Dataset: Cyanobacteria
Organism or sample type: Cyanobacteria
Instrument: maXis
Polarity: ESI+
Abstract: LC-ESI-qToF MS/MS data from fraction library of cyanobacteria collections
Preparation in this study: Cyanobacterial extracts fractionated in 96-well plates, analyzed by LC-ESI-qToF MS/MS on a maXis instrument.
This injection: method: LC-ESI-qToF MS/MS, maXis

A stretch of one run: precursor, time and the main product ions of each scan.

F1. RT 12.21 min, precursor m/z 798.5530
686.4399;1359 / 685.4398;2888 / 663.5071;1146 / 594.8187;1168 / 498.9108;2229 / 498.8571;1146 / 430.9108;1422 / 362.9277;1316 / 226.9505;4502 / 158.9624;3120 / 137.1070;3015 / 136.1111;10000 / 133.0758;1847 / 130.1628;1359

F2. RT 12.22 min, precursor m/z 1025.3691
904.2845;1048 / 702.8655;1434 / 685.4316;1140 / 419.3060;1011 / 367.1544;1195 / 365.2449;1103 / 365.1365;1654 / 362.9274;5791 / 362.2390;1820 / 361.2381;1396 / 360.2495;1158 / 359.3629;974 / 226.9515;10000 / 158.9635;2021

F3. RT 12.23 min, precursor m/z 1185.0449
1185.0325;1202 / 1119.2664;627 / 685.4224;719 / 525.4933;601 / 524.5967;811 / 524.4670;719 / 523.6004;3713 / 523.4672;2301 / 522.5966;10000 / 430.9146;549 / 320.8632;627 / 228.9564;654 / 226.9521;1713 / 176.9648;667

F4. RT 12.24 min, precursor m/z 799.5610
797.6712;1509 / 796.6852;1379 / 686.4333;2091 / 685.4326;3062 / 663.4455;1250 / 634.8828;2328 / 607.3824;1552 / 498.9002;3298 / 430.9163;3384 / 362.9286;2177 / 294.9405;2004 / 226.9501;3513 / 137.1122;2478 / 136.1116;10000

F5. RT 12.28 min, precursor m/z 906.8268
904.5825;1431 / 770.8482;1804 / 702.8693;2395 / 701.4760;933 / 661.3044;1182 / 634.8723;3716 / 606.2855;980 / 566.8849;1213 / 498.8968;1788 / 430.9180;1322 / 362.9239;4060 / 294.9377;1509 / 226.9526;10000 / 158.9633;1617

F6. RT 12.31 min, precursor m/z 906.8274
903.5632;1660 / 838.8469;1241 / 770.8535;1897 / 702.8618;1855 / 634.8779;1687 / 521.2437;1450 / 520.2569;1604 / 519.2373;2051 / 498.9004;1102 / 430.9120;1855 / 362.9247;2343 / 227.9528;990 / 226.9527;10000 / 158.9606;977

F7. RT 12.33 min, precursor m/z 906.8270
904.5798;3486 / 903.5591;2927 / 770.8522;1665 / 702.8541;2600 / 634.8740;1506 / 606.2869;1276 / 566.8865;1519 / 520.2485;2090 / 519.2411;1373 / 461.2258;1361 / 430.9166;1191 / 362.9265;4363 / 226.9509;10000 / 158.9630;1447

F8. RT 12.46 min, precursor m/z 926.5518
924.8621;1107 / 924.0024;2314 / 923.0172;5229 / 922.1111;1469 / 922.0029;10000 / 789.9903;1388 / 757.9439;966 / 677.9780;1107 / 602.1848;986 / 600.8815;945 / 546.9364;945 / 381.9133;1207 / 226.9517;2556 / 158.9597;1630
